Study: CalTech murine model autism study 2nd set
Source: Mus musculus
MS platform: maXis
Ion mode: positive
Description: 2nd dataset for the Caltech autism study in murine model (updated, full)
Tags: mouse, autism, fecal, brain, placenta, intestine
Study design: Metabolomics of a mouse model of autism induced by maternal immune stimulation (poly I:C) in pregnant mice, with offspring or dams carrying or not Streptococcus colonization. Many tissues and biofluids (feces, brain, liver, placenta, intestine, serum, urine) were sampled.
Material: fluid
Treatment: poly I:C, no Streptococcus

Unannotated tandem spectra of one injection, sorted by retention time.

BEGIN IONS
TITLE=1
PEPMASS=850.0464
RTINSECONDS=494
322.971 5
442.003 5
543.959 5
609.289 6
653.989 6
665.445 6
675.996 7
749.738 7
807.926 8
807.994 100
809.006 25
810.039 5
846.590 10
850.057 73
END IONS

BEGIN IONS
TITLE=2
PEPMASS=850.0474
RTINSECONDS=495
129.956 5
228.912 5
258.963 6
299.919 6
382.834 5
451.948 8
460.415 5
471.940 5
675.981 15
676.994 5
808.003 100
808.734 5
809.006 17
850.050 57
END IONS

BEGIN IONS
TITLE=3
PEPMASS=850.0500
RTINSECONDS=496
202.968 5
299.932 5
342.803 8
543.952 7
655.941 5
675.982 10
694.514 5
706.966 6
807.903 8
808.001 100
808.964 8
809.012 10
846.528 6
850.040 28
END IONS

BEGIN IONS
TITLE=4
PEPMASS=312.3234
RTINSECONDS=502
100.076 7
132.932 7
170.196 6
187.107 6
193.159 5
219.906 5
225.036 5
225.844 7
268.914 5
269.311 8
271.274 6
271.928 5
310.237 5
312.323 100
END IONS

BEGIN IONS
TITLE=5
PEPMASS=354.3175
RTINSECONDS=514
77.001 13
89.045 7
95.015 14
96.898 10
117.073 9
184.076 8
256.257 10
313.307 13
314.293 8
331.267 7
331.302 61
332.304 11
334.209 7
354.317 100
END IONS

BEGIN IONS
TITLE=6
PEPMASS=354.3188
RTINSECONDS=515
117.072 38
301.094 12
306.892 10
312.241 12
313.292 13
331.246 18
331.302 69
332.307 40
333.314 14
335.262 11
349.315 20
350.204 14
351.810 11
354.319 100
END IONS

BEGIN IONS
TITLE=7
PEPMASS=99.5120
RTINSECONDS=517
84.995 11
97.011 100
99.511 99
END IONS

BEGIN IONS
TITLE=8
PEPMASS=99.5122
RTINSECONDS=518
88.003 60
97.009 100
END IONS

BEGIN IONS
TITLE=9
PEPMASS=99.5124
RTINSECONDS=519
88.002 74
97.011 100
98.009 44
END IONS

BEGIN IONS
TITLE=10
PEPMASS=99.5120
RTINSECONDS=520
88.003 19
90.946 7
97.009 100
98.006 11
END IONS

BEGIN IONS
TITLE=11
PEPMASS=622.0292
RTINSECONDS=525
176.136 8
187.942 9
189.176 11
192.049 8
285.959 9
305.135 8
340.223 9
475.990 14
485.828 10
537.633 8
540.002 14
558.009 23
619.368 18
622.022 100
END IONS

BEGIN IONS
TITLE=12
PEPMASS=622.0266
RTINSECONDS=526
87.045 7
128.977 8
203.907 8
214.997 8
243.948 8
245.935 10
269.944 9
270.920 8
415.961 11
494.009 8
557.068 8
606.611 9
619.356 9
622.032 100
END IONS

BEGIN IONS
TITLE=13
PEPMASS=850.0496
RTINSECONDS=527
137.993 6
190.893 6
212.912 5
254.966 5
314.784 5
327.989 13
543.968 7
563.960 6
583.964 5
675.970 6
807.921 9
808.005 100
809.005 12
850.046 44
END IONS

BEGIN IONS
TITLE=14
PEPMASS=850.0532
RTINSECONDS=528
87.041 4
127.019 5
171.109 4
197.113 4
248.916 5
284.160 4
319.930 8
339.937 8
476.151 4
675.988 10
808.000 100
809.006 15
846.720 5
850.042 56
END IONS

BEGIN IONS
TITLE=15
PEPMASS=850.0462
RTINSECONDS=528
232.927 5
248.917 6
305.989 7
319.928 4
328.970 4
339.933 8
359.951 7
391.937 5
620.576 4
675.973 13
806.572 4
808.001 100
809.003 19
850.047 28
END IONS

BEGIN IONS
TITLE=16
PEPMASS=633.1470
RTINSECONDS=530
101.098 7
224.063 6
225.038 10
281.050 5
301.068 6
355.067 5
356.096 5
357.026 6
357.070 7
372.098 7
373.110 5
505.114 5
577.807 4
633.149 100
END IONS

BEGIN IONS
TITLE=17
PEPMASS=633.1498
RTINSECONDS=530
87.042 3
223.059 9
224.064 9
225.038 4
356.068 3
357.074 8
371.098 7
372.098 4
373.096 14
447.157 3
627.650 4
630.193 4
630.450 4
633.151 100
END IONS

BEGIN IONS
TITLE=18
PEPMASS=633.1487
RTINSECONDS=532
223.059 3
225.045 3
226.040 3
287.010 3
300.062 3
356.079 4
357.068 7
361.027 3
371.098 5
372.107 4
373.094 7
374.103 3
447.115 3
633.153 100
END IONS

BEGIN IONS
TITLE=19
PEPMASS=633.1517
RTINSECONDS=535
87.042 41
203.127 14
229.141 12
265.857 10
299.062 11
356.067 10
357.067 13
372.092 20
373.098 14
374.097 12
446.853 10
573.003 10
631.377 10
633.158 100
END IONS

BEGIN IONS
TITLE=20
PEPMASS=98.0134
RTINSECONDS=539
97.010 100
97.047 28
97.075 26
98.006 19
98.070 20
END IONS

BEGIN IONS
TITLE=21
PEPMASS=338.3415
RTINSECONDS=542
81.070 23
83.087 15
99.115 10
111.119 12
135.115 11
138.913 8
143.000 9
153.931 13
158.154 11
301.078 10
305.674 11
308.902 17
336.318 11
338.338 100
END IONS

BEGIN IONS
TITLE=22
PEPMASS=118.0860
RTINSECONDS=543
76.933 4
94.941 3
104.944 4
118.085 100
END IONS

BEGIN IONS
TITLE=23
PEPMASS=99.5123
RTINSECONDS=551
88.004 23
97.009 100
98.006 62
END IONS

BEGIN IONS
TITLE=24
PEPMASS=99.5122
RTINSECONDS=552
88.004 19
89.000 15
97.010 100
END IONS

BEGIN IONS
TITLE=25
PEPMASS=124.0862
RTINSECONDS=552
96.037 9
108.040 8
124.085 100
END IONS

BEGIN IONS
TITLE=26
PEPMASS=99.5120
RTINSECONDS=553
88.004 39
92.945 18
96.990 22
97.008 100
98.006 22
END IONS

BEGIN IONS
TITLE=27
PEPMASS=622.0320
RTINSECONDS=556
117.090 15
142.981 10
235.155 10
243.944 23
291.938 12
311.688 10
415.816 10
475.989 12
477.994 16
540.000 13
579.785 9
618.868 12
619.386 14
622.032 100
END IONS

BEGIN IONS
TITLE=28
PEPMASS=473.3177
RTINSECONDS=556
173.041 9
233.079 9
249.066 52
250.081 12
278.889 10
305.132 32
306.127 12
361.194 100
362.198 29
417.251 24
418.262 19
427.000 8
471.325 26
473.316 75
END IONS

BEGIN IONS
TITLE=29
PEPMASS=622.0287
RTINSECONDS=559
87.046 9
140.063 9
157.112 7
233.170 15
246.772 7
333.951 9
361.038 6
371.245 7
373.766 7
393.965 10
418.099 6
558.010 11
619.367 9
622.027 100
END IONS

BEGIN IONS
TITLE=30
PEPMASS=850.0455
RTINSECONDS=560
87.037 7
245.938 8
266.872 7
284.811 12
319.932 13
340.924 7
431.949 7
563.967 9
675.971 10
767.380 7
807.994 100
809.006 25
847.576 8
850.058 78
END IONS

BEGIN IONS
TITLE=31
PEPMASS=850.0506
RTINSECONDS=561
246.921 8
281.963 7
317.241 7
348.982 7
394.281 5
432.208 7
563.964 11
583.984 10
675.976 11
691.518 7
808.000 100
808.999 16
846.589 7
850.047 50
END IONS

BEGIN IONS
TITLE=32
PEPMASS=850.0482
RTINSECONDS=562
190.899 5
218.974 4
247.933 8
344.927 4
403.973 5
490.842 5
563.963 7
675.983 10
693.971 8
788.646 5
807.334 5
807.998 100
809.008 18
850.057 49
END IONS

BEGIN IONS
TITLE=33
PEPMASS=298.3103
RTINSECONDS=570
80.947 6
184.887 9
193.875 6
198.184 8
212.881 9
215.880 9
233.899 20
239.230 9
253.252 7
258.911 13
296.240 7
296.274 6
296.348 8
298.314 100
END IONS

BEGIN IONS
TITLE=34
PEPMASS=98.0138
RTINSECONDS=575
95.556 57
95.685 25
96.008 100
END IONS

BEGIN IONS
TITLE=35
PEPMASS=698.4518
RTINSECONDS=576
87.043 15
184.069 15
200.122 3
255.145 3
371.249 4
444.289 3
583.416 3
655.928 3
675.468 3
676.442 5
693.488 5
695.972 19
696.473 34
698.454 100
END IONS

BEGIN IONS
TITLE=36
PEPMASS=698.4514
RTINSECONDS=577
87.045 9
203.089 4
345.220 4
345.727 7
466.661 5
675.459 15
675.900 5
675.955 8
695.415 5
695.478 5
695.928 10
695.970 27
696.474 18
698.455 100
END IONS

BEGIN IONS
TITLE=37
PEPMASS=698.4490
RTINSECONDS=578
87.045 13
116.948 5
184.073 14
203.122 3
229.140 4
287.690 7
303.175 4
446.722 4
647.441 4
675.440 4
695.974 25
696.417 4
696.476 17
698.452 100
END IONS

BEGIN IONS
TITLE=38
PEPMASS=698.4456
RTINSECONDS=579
87.044 12
131.040 5
167.073 5
184.072 16
262.261 7
345.234 6
473.735 4
613.397 5
675.459 5
683.563 5
695.977 43
696.427 6
696.475 14
698.449 100
END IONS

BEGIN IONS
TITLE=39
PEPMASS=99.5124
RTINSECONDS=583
87.009 39
88.003 100
89.000 33
92.948 19
97.007 62
98.004 30
END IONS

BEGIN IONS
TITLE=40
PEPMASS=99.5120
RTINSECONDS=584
74.937 18
78.998 26
79.013 26
88.002 12
97.010 100
98.004 8
END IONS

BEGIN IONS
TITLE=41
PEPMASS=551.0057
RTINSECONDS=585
102.075 14
212.923 16
229.958 13
293.208 20
454.001 19
481.502 17
487.675 16
498.473 14
527.996 51
536.996 100
537.508 12
538.493 21
539.497 28
548.995 14
END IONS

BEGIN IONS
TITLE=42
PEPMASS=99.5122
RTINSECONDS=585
78.998 14
88.005 46
97.011 74
99.515 100
END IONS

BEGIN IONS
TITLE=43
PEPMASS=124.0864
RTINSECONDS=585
116.974 6
124.087 100
END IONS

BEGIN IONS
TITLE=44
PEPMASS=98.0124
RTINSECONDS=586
88.003 100
END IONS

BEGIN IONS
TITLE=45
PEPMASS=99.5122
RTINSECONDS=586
88.006 68
89.772 11
97.009 100
99.512 88
END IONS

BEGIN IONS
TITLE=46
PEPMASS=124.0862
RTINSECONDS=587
84.957 5
115.653 5
124.086 100
END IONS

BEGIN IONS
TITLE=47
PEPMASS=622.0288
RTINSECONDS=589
145.992 7
190.905 7
284.815 9
314.910 7
351.956 9
371.972 7
402.683 7
478.008 7
535.653 7
559.593 7
616.100 7
619.367 25
619.877 7
622.026 100
END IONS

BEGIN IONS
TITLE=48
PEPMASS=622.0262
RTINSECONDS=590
140.066 6
208.963 6
289.961 5
316.935 5
331.965 5
351.962 11
450.890 6
452.720 7
477.990 8
546.056 7
619.355 21
620.367 5
620.398 6
622.031 100
END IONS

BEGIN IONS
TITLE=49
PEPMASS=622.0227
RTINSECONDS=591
250.913 12
291.220 9
349.955 8
410.853 10
445.773 8
457.985 8
520.885 9
540.014 16
586.964 12
618.906 10
619.363 25
619.432 10
620.386 11
622.028 100
END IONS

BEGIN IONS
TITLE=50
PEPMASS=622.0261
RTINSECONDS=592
231.071 9
310.007 8
351.963 9
411.985 10
418.665 8
479.905 12
522.627 10
539.999 11
556.624 8
573.357 11
619.365 27
619.448 13
620.368 11
622.029 100
END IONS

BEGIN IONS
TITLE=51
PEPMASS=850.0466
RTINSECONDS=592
142.936 4
207.101 5
400.762 6
429.961 5
535.102 5
548.591 4
563.959 4
675.969 10
766.467 5
796.616 5
807.914 12
807.997 100
808.995 10
850.047 50
END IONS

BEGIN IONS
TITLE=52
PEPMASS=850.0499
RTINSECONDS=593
220.885 5
242.287 5
246.926 5
415.292 7
441.313 5
523.971 5
675.968 6
728.484 7
763.479 5
808.002 100
808.999 24
810.004 5
846.489 7
850.047 61
END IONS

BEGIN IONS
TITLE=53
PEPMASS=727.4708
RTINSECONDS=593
87.042 6
165.159 4
184.073 18
229.145 4
372.031 4
400.307 4
553.231 5
559.022 4
611.718 4
686.986 5
704.941 6
724.985 23
725.492 19
727.476 100
END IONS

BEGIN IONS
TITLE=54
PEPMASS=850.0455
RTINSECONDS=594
202.183 8
248.913 9
299.132 6
330.289 6
438.129 7
453.972 8
543.966 9
675.977 13
807.772 7
807.993 100
809.013 23
810.002 6
846.562 7
850.049 65
END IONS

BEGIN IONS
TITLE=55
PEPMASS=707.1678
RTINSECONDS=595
87.047 14
117.091 17
184.073 16
189.133 6
203.130 9
223.065 10
233.176 13
285.008 7
355.073 8
357.064 9
371.098 9
373.100 13
447.124 8
707.165 100
END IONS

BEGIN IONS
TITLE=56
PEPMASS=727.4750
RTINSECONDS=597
87.044 8
125.000 6
131.031 4
140.071 4
184.071 8
241.093 5
314.974 4
349.034 5
521.100 4
704.473 6
724.998 20
725.429 5
725.505 22
727.474 100
END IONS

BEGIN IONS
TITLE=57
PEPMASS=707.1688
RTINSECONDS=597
87.044 12
108.086 6
117.088 8
184.072 5
223.062 6
299.063 8
300.068 6
356.068 5
360.030 5
371.100 7
372.099 7
373.104 6
447.120 8
707.170 100
END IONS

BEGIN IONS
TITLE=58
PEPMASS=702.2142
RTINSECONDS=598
87.041 24
184.072 47
223.063 92
225.043 55
297.085 20
299.062 56
355.072 80
356.076 19
359.027 32
371.102 100
445.115 28
698.457 23
698.950 37
699.448 34
END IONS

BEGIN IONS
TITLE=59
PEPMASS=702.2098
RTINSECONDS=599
184.074 37
223.065 34
225.043 57
281.051 36
299.059 55
300.057 22
355.071 58
371.101 100
372.109 29
445.119 63
446.123 22
698.447 34
698.956 31
699.466 45
END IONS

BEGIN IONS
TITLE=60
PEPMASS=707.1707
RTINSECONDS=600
87.043 49
99.081 24
175.130 22
184.074 51
286.010 32
299.062 14
357.072 22
371.098 19
373.099 27
536.121 18
704.567 15
705.440 29
705.596 15
707.166 100
END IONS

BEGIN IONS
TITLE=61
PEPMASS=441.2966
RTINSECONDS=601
80.949 6
87.044 5
159.030 9
162.887 4
162.909 6
163.149 5
281.948 5
298.854 5
316.163 7
372.734 4
375.817 5
415.746 6
438.792 8
441.302 100
END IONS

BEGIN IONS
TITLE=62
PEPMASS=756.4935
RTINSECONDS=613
87.044 10
182.127 3
184.073 8
299.074 2
362.273 2
685.479 3
711.959 3
733.488 5
733.990 3
734.535 3
753.602 2
754.017 33
754.516 16
756.494 100
END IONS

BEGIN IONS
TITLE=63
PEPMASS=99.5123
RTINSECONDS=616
88.004 11
92.947 7
97.008 100
END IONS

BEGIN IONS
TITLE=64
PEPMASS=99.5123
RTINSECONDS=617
88.005 41
92.943 7
97.009 100
98.006 13
END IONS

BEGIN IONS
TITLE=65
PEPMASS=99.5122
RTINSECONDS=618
88.502 15
90.506 12
93.002 16
97.009 100
97.510 15
99.513 34
END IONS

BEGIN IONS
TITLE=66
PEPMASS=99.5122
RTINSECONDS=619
76.936 15
88.008 37
97.009 100
END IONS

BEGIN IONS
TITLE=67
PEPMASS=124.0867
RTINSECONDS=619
123.054 8
123.092 20
124.039 13
124.085 100
END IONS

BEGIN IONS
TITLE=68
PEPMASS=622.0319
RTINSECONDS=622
87.042 7
105.044 6
190.906 7
266.937 8
269.936 6
283.903 8
284.810 8
311.947 8
455.988 7
475.992 8
477.987 8
619.367 51
620.372 9
622.031 100
END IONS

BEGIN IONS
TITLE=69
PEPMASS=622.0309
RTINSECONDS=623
81.030 5
132.988 5
184.080 5
198.086 6
258.116 5
311.907 8
334.999 7
457.978 7
476.010 6
540.012 12
573.360 9
619.369 22
620.367 11
622.030 100
END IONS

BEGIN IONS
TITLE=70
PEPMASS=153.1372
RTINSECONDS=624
109.070 7
110.017 9
111.018 15
112.018 9
112.063 9
120.024 20
133.975 11
134.102 8
135.093 8
135.923 24
139.119 8
153.136 100
END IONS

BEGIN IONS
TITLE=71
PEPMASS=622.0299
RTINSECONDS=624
81.030 6
184.889 8
190.903 7
287.182 9
291.945 7
371.972 7
384.381 9
415.989 7
540.024 11
554.628 8
573.364 11
578.731 8
619.360 29
622.031 100
END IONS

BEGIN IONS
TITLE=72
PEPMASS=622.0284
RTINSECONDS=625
138.827 9
255.099 9
263.980 9
285.815 11
311.951 12
477.866 9
477.984 16
540.011 18
573.357 10
618.728 9
619.358 42
619.426 16
620.376 32
622.030 100
END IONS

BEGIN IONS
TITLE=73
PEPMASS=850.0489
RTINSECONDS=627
269.201 8
284.813 7
359.943 7
431.951 7
451.958 6
675.979 18
695.981 6
807.849 6
808.000 100
809.006 20
817.147 6
846.093 13
846.581 7
850.046 55
END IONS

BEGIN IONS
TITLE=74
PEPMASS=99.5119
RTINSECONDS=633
83.047 15
84.944 15
88.004 35
97.010 100
END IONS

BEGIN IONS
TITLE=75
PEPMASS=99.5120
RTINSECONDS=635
78.992 18
88.004 27
97.008 100
98.006 30
END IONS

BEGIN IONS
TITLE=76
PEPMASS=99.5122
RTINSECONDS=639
74.934 11
79.000 19
88.004 19
97.011 100
98.006 41
END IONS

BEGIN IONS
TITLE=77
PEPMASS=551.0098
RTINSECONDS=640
140.036 15
184.958 14
268.962 15
283.036 15
412.866 18
433.443 14
480.986 15
484.705 15
527.993 100
528.493 20
528.989 18
536.881 16
537.002 28
537.993 28
END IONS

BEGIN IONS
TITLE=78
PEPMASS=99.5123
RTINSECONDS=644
78.999 35
88.004 68
97.009 100
END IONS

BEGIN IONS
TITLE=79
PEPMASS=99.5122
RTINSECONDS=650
88.004 28
89.003 23
97.008 100
97.995 15
END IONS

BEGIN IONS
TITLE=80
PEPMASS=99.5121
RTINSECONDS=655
88.004 100
97.012 60
END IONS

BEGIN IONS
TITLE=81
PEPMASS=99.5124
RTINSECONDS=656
97.010 97
97.510 44
99.514 100
END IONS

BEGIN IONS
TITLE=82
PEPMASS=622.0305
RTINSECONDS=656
82.942 16
107.969 10
161.085 12
244.923 10
284.809 12
309.008 12
452.724 11
477.986 11
558.026 14
618.414 14
619.369 55
620.354 19
620.470 12
622.026 100
END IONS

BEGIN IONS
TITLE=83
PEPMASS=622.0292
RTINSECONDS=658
182.900 7
184.892 8
185.887 9
272.937 7
292.943 7
342.775 10
413.939 7
539.993 9
573.342 8
573.364 8
619.362 44
619.434 10
620.364 18
622.025 100
END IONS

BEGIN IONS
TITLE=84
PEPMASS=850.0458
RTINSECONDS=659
87.046 5
137.089 6
161.028 5
175.989 9
250.914 5
359.961 5
563.972 6
675.974 14
785.569 6
807.999 100
809.022 14
840.919 8
845.554 6
850.048 41
END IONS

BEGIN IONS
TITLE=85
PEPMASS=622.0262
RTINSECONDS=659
111.112 6
120.937 6
158.990 6
241.103 10
253.103 5
312.954 8
418.866 6
475.998 7
539.998 6
573.360 10
585.999 7
619.370 27
620.367 12
622.027 100
END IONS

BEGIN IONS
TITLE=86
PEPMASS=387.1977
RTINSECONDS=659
80.948 19
90.973 13
101.059 8
160.034 10
161.966 10
169.948 10
174.994 11
321.784 8
345.832 9
371.177 10
385.236 19
385.263 17
385.300 17
387.199 100
END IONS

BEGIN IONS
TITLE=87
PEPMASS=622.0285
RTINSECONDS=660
126.008 10
184.887 15
215.146 9
252.884 10
329.977 10
477.987 11
504.300 9
540.012 10
575.377 11
605.295 11
619.056 12
619.371 79
620.363 17
622.026 100
END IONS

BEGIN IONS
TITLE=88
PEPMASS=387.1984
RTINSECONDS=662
82.944 10
121.101 15
180.869 9
184.889 18
233.900 9
235.994 9
247.992 10
283.148 9
339.354 12
341.026 9
341.190 10
342.770 9
385.254 35
387.197 100
END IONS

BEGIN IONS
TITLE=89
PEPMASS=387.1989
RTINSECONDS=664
80.950 35
137.136 13
162.903 10
206.124 12
253.901 10
300.804 10
320.002 11
328.815 10
339.341 10
341.188 31
351.835 11
385.142 12
385.262 75
387.204 100
END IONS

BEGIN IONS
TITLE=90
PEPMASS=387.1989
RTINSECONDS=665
80.946 18
123.937 9
186.994 7
210.880 8
250.089 9
256.089 7
339.348 7
342.195 13
346.988 13
380.858 13
384.971 7
385.256 30
385.295 12
387.202 100
END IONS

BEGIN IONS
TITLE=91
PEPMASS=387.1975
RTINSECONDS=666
80.947 6
135.003 9
184.891 7
198.868 7
220.859 10
282.812 7
310.272 6
312.064 8
321.802 5
326.135 7
342.764 13
365.778 6
385.271 19
387.197 100
END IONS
